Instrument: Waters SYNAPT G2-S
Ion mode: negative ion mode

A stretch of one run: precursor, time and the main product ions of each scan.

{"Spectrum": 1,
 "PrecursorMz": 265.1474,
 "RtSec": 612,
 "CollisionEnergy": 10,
 "mz": [79.9557, 179.7864, 214.0728, 265.1461],
 "intensity": [60, 20, 37, 100]}

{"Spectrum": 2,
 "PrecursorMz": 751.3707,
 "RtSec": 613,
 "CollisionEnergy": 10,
 "mz": [92.9067, 328.9080, 398.8858, 425.1665, 471.3447, 617.0959, 626.1750, 669.6465, 713.8578, 751.3788],
 "intensity": [25, 33, 33, 20, 32, 46, 23, 31, 45, 100]}

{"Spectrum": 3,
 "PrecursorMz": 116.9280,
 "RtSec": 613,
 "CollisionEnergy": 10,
 "mz": [116.9283],
 "intensity": [100]}

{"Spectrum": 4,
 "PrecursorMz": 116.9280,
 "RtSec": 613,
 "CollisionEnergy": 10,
 "mz": [51.0570, 57.9186, 65.0272, 81.0843, 85.0690, 89.9615, 95.0802, 96.9139, 97.8602, 99.9254, 106.0114, 116.9275],
 "intensity": [21, 20, 52, 15, 24, 21, 33, 15, 16, 17, 20, 100]}

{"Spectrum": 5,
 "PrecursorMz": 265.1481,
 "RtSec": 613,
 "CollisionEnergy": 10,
 "mz": [53.8351, 54.6504, 96.9604, 106.9319, 265.1465],
 "intensity": [7, 6, 22, 9, 100]}

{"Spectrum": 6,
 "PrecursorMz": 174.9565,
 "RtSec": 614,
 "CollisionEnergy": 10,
 "mz": [60.1846, 78.6375, 101.2375, 130.9671],
 "intensity": [91, 62, 54, 100]}

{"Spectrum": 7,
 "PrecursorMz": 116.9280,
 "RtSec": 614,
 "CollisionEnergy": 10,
 "mz": [108.8050, 116.9297],
 "intensity": [24, 100]}

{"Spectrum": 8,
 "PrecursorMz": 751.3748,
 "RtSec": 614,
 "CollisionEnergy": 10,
 "mz": [107.9281, 111.8445, 112.1339, 191.0782, 201.9128, 256.9335, 264.2367, 278.8130, 284.7803, 303.9207, 319.9681, 374.0419, 379.0022, 392.8694, 407.1547, 425.1605, 464.1923, 570.8565, 579.3072, 603.1332, 614.7628, 632.0186, 634.2319, 652.5518, 699.6720, 703.0051, 735.7700, 751.3708],
 "intensity": [10, 5, 8, 5, 7, 10, 7, 5, 6, 5, 5, 5, 5, 6, 5, 7, 6, 10, 9, 6, 8, 5, 6, 8, 6, 7, 6, 100]}

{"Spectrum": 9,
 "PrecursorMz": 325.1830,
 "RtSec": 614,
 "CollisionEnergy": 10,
 "mz": [61.9871, 124.0208, 132.9237, 146.9233, 184.0853, 234.8880, 235.9244, 262.8432, 264.9864, 297.2414, 298.0660, 307.2650, 308.7008, 325.1786, 325.1863],
 "intensity": [80, 52, 37, 23, 24, 47, 20, 18, 27, 100, 21, 30, 44, 79, 76]}

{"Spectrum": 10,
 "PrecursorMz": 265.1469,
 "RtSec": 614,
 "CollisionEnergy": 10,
 "mz": [195.3382, 215.1264, 265.1497],
 "intensity": [13, 49, 100]}

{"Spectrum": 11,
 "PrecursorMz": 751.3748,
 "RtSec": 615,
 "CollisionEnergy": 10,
 "mz": [71.8769, 171.1388, 303.2338, 323.1196, 324.1001, 340.7523, 356.8175, 388.1710, 409.1599, 469.0359, 477.2418, 509.2253, 579.2996, 580.3051, 581.3176, 599.4794, 600.5209, 607.3327, 621.3174, 650.4259, 663.3514, 672.2148, 688.6999, 705.3679, 736.6749, 751.3755],
 "intensity": [1, 16, 3, 3, 2, 1, 6, 4, 1, 2, 2, 1, 4, 4, 5, 1, 4, 7, 2, 3, 2, 3, 4, 2, 3, 100]}

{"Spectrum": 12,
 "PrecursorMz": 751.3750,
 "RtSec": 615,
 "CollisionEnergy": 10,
 "mz": [88.8914, 101.0613, 141.8855, 148.1145, 171.1381, 205.1704, 205.7839, 206.0964, 235.0898, 237.2694, 242.7475, 288.8926, 322.1463, 323.1030, 356.3306, 365.1196, 384.9001, 395.0053, 404.3996, 408.4907, 415.7315, 425.1669, 452.5143, 487.6960, 504.9982, 663.3738, 715.8805, 751.3781],
 "intensity": [3, 4, 2, 2, 5, 3, 3, 3, 4, 5, 3, 3, 3, 5, 2, 3, 3, 2, 4, 3, 5, 6, 2, 3, 2, 5, 3, 100]}

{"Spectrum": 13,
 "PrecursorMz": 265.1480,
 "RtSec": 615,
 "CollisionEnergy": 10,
 "mz": [117.8844, 190.8430, 223.1686, 248.2345, 265.1498],
 "intensity": [29, 23, 34, 74, 100]}

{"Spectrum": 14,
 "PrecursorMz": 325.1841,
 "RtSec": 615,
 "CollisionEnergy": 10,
 "mz": [145.9418, 183.0152, 184.0188, 258.1349, 293.1660, 319.3156],
 "intensity": [78, 38, 100, 76, 62, 51]}

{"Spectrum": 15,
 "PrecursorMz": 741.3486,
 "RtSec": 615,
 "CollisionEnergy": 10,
 "mz": [219.1042, 282.2447, 293.1777, 673.7346, 741.3465],
 "intensity": [32, 31, 24, 20, 100]}

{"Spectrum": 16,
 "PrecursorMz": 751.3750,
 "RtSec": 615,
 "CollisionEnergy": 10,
 "mz": [154.0173, 241.2215, 323.1000, 407.1666, 424.9785, 425.1983, 467.1772, 556.0419, 568.8944, 576.5825, 579.2977, 580.3233, 581.5294, 590.7626, 591.8174, 600.2099, 621.3033, 622.3130, 626.5365, 640.8544, 651.3741, 663.3691, 663.3799, 683.9951, 688.0529, 706.4146, 732.1689, 751.3753],
 "intensity": [1, 2, 1, 1, 1, 1, 1, 3, 1, 1, 3, 1, 1, 2, 1, 1, 1, 2, 1, 2, 1, 4, 2, 1, 2, 1, 1, 100]}

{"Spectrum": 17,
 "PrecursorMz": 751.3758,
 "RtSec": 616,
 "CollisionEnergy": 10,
 "mz": [153.0067, 177.1167, 178.0743, 196.2302, 198.0821, 253.9758, 286.2171, 305.2279, 323.0926, 323.0992, 327.0356, 388.9685, 399.1701, 404.9077, 472.4663, 511.2449, 536.6835, 579.3030, 580.3200, 584.8955, 612.6897, 622.5881, 636.1274, 663.3707, 704.6893, 717.1820, 730.0649, 751.3752],
 "intensity": [2, 2, 2, 3, 3, 3, 3, 2, 2, 2, 2, 2, 2, 2, 2, 2, 3, 5, 3, 2, 2, 2, 2, 3, 2, 5, 2, 100]}

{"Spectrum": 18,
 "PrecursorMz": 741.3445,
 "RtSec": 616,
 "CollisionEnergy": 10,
 "mz": [87.0574, 122.0408, 362.1807, 424.9387, 447.3094, 608.0546, 741.3334, 741.3469],
 "intensity": [8, 17, 11, 19, 16, 13, 31, 100]}

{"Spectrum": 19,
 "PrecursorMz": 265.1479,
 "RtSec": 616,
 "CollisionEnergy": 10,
 "mz": [172.1057, 232.8267, 235.0256, 265.1478],
 "intensity": [17, 31, 18, 100]}

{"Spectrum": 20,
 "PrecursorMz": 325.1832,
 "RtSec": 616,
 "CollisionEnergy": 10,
 "mz": [54.0750, 102.9326, 183.0197, 190.8471, 197.0268, 268.9636, 279.2321, 309.0964, 325.1793],
 "intensity": [5, 6, 20, 14, 8, 5, 19, 7, 100]}

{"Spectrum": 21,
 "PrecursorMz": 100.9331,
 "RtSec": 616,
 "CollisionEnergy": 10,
 "mz": [69.9183],
 "intensity": [100]}

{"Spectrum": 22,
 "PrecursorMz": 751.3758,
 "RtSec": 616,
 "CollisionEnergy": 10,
 "mz": [388.7783, 391.0997, 419.0098, 425.1579, 425.1686, 425.1777, 435.4547, 450.9284, 477.2458, 488.5500, 534.8182, 557.8714, 561.1377, 576.5433, 579.3085, 599.3375, 599.8251, 621.3109, 622.3706, 627.7852, 634.1796, 657.7499, 659.7305, 664.3948, 669.5535, 714.0918, 751.3673, 751.3825],
 "intensity": [2, 2, 2, 3, 7, 2, 2, 2, 3, 12, 2, 3, 5, 2, 10, 3, 4, 5, 4, 4, 2, 3, 3, 5, 3, 7, 59, 100]}

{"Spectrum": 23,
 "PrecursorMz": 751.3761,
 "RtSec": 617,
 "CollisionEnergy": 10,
 "mz": [76.9821, 141.9689, 171.1362, 193.1550, 230.1460, 254.3075, 291.2883, 323.0991, 330.2005, 340.9799, 371.8276, 373.9474, 384.0044, 420.2415, 425.1718, 481.9594, 501.1055, 543.8304, 566.9944, 569.0851, 597.9639, 637.2081, 649.4507, 664.3596, 691.3754, 693.7751, 697.0958, 751.3751],
 "intensity": [3, 4, 4, 4, 3, 4, 4, 9, 5, 5, 7, 5, 3, 3, 3, 3, 4, 3, 3, 4, 5, 3, 7, 3, 4, 4, 3, 100]}

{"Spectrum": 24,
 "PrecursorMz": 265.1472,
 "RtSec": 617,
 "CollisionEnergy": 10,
 "mz": [236.4955, 243.9887, 265.1477],
 "intensity": [23, 20, 100]}

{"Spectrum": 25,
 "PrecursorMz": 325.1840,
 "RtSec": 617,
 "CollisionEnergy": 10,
 "mz": [192.9274, 225.0592, 239.0777, 269.0902, 310.8814, 325.1832],
 "intensity": [18, 31, 46, 22, 15, 100]}

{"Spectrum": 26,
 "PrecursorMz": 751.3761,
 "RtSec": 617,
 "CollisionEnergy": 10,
 "mz": [152.0446, 161.0485, 172.1463, 174.1144, 175.9068, 243.1613, 340.1406, 341.1071, 495.2114, 509.8054, 510.2299, 524.3765, 552.2370, 568.6216, 579.2944, 581.3061, 619.5768, 621.3082, 658.3680, 663.3503, 663.3738, 705.4026, 706.5256, 707.7385, 708.5466, 708.6490, 708.6936, 751.3766],
 "intensity": [5, 6, 5, 3, 2, 3, 2, 5, 6, 2, 2, 6, 5, 6, 5, 2, 2, 2, 2, 2, 3, 3, 2, 8, 3, 4, 4, 100]}

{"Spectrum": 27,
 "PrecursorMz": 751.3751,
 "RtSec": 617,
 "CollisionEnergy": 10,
 "mz": [71.9387, 80.0879, 129.0180, 137.0991, 191.0192, 202.9790, 256.9697, 279.1909, 303.9346, 304.2612, 321.0666, 336.8442, 339.3227, 374.0913, 409.3805, 422.6573, 423.4284, 425.1648, 439.3764, 472.5743, 473.0400, 479.8942, 516.1808, 599.6423, 693.5284, 714.8006, 747.8976, 751.3753],
 "intensity": [10, 9, 10, 10, 13, 12, 14, 11, 30, 12, 9, 9, 14, 9, 11, 10, 12, 10, 11, 11, 10, 14, 10, 10, 10, 21, 10, 100]}

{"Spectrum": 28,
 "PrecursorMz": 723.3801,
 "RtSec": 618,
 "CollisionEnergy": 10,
 "mz": [99.9838, 199.2439, 341.1092, 366.4269, 412.1492, 461.1017, 593.3291, 594.3212, 677.3745, 677.3896, 678.3730, 679.4122, 723.3723],
 "intensity": [29, 41, 22, 48, 37, 28, 45, 22, 18, 79, 64, 18, 100]}

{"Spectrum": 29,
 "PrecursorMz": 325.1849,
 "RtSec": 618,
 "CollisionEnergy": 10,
 "mz": [153.1734, 170.0122, 183.0112, 183.0164, 184.0221],
 "intensity": [47, 27, 78, 26, 100]}

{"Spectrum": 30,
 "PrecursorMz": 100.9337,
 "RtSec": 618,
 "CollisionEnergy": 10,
 "mz": [70.4205],
 "intensity": [100]}

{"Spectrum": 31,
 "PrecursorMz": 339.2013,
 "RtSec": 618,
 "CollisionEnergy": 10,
 "mz": [103.9420, 183.0133, 207.8604, 228.8763, 236.9989, 271.2335, 287.0668, 339.2021],
 "intensity": [10, 9, 23, 11, 23, 34, 7, 100]}

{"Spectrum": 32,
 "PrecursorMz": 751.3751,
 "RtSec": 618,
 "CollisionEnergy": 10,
 "mz": [486.9020, 519.2195, 705.4897, 708.5093, 751.3687],
 "intensity": [11, 16, 26, 7, 100]}

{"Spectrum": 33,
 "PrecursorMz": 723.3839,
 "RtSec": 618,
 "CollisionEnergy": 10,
 "mz": [76.0273, 100.1398, 154.9289, 199.2096, 205.8187, 209.2023, 222.1384, 272.9322, 279.9310, 310.1720, 341.7754, 362.0123, 375.3746, 378.0985, 398.0209, 413.0080, 441.5002, 454.5524, 495.2366, 509.0158, 543.3210, 546.0864, 553.5583, 582.0064, 585.2288, 586.3292, 695.9475, 723.3898],
 "intensity": [44, 51, 32, 36, 30, 37, 36, 70, 28, 33, 28, 36, 39, 33, 36, 39, 36, 32, 35, 45, 44, 57, 39, 52, 36, 48, 33, 100]}

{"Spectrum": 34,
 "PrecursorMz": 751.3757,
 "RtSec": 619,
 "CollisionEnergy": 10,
 "mz": [51.8242, 134.7035, 154.2667, 751.3669, 751.3828],
 "intensity": [16, 30, 34, 16, 100]}

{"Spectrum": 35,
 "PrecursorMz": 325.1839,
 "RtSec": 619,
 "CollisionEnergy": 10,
 "mz": [141.8639, 184.0137, 243.8822, 253.0673, 254.0783, 255.0778, 270.0737, 297.2415, 325.1824],
 "intensity": [78, 24, 29, 35, 78, 100, 62, 74, 83]}

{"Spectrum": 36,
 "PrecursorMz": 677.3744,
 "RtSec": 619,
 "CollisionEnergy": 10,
 "mz": [104.9530, 617.8778],
 "intensity": [100, 100]}

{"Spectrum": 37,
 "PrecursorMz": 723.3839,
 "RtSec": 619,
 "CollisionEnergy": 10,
 "mz": [171.1038, 185.1172, 341.0999, 388.0762, 391.2283, 393.1353, 406.8760, 495.2099, 577.9192, 593.3233, 677.3710, 677.4092, 710.2067, 723.3840],
 "intensity": [38, 17, 23, 100, 68, 28, 22, 40, 17, 54, 26, 51, 38, 84]}

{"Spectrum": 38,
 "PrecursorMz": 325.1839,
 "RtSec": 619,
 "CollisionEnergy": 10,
 "mz": [119.0509, 146.9371, 174.8621, 196.0723, 255.2323, 279.2271],
 "intensity": [100, 37, 36, 77, 58, 30]}

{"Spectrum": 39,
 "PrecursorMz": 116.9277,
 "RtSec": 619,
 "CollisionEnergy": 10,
 "mz": [55.0608, 55.9541, 65.0962, 66.0186, 67.0158, 67.9211, 68.0058, 69.0438, 78.9408, 79.0130, 94.1263, 94.9562, 99.8868, 99.9225, 116.9301],
 "intensity": [23, 28, 21, 20, 21, 58, 48, 21, 27, 23, 85, 20, 21, 68, 100]}

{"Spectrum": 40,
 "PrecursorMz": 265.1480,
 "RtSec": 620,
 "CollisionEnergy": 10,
 "mz": [117.9019, 156.8887, 172.8841, 209.1047, 265.1469],
 "intensity": [25, 22, 13, 11, 100]}

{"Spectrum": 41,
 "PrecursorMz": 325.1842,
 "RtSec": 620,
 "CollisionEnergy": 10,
 "mz": [183.0137, 183.0257, 279.2327, 325.1879],
 "intensity": [42, 73, 100, 72]}

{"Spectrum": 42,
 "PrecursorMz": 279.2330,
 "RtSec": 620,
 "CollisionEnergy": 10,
 "mz": [254.1336],
 "intensity": [100]}

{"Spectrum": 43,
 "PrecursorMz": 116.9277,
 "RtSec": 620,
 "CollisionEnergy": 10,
 "mz": [74.9038, 99.9235, 116.9312],
 "intensity": [21, 43, 100]}

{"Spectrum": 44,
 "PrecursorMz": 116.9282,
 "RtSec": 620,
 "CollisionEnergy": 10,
 "mz": [53.9360, 60.0349, 95.0009, 98.8970, 99.9241, 102.9981, 112.8874, 114.1433, 116.9262],
 "intensity": [26, 13, 29, 39, 100, 14, 47, 20, 83]}

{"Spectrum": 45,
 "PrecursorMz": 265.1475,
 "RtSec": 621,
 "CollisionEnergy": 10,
 "mz": [96.9597, 112.9872, 248.1360, 265.1512],
 "intensity": [34, 32, 24, 100]}

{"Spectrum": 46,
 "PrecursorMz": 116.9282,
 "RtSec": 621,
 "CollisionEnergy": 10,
 "mz": [99.9231, 116.9257],
 "intensity": [54, 100]}

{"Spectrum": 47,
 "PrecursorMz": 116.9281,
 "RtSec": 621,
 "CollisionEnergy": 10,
 "mz": [51.9852, 52.8968, 59.9565, 61.9891, 66.0708, 74.9000, 77.1026, 84.1039, 90.0886, 99.1381, 99.9254, 103.8755, 107.1468, 109.8770, 114.9761, 116.9289],
 "intensity": [13, 11, 7, 6, 7, 13, 17, 6, 14, 20, 10, 15, 22, 8, 9, 100]}

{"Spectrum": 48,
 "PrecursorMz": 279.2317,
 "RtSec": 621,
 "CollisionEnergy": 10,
 "mz": [56.2636, 91.3130, 135.1834, 253.0323],
 "intensity": [100, 56, 47, 88]}

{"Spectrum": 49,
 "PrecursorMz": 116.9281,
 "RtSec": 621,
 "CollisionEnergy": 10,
 "mz": [88.0412, 99.9232, 116.9294],
 "intensity": [36, 100, 36]}

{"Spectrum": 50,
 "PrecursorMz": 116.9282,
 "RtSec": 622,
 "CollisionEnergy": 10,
 "mz": [54.0766, 68.0809, 69.0808, 86.1008, 92.0015, 92.9306, 101.1397, 109.9448, 111.9213],
 "intensity": [19, 20, 36, 14, 33, 27, 17, 100, 32]}

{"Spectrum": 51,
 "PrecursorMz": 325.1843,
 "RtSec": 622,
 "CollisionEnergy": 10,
 "mz": [133.0624, 196.1482, 197.0278, 198.2229, 325.1851],
 "intensity": [21, 9, 5, 18, 100]}
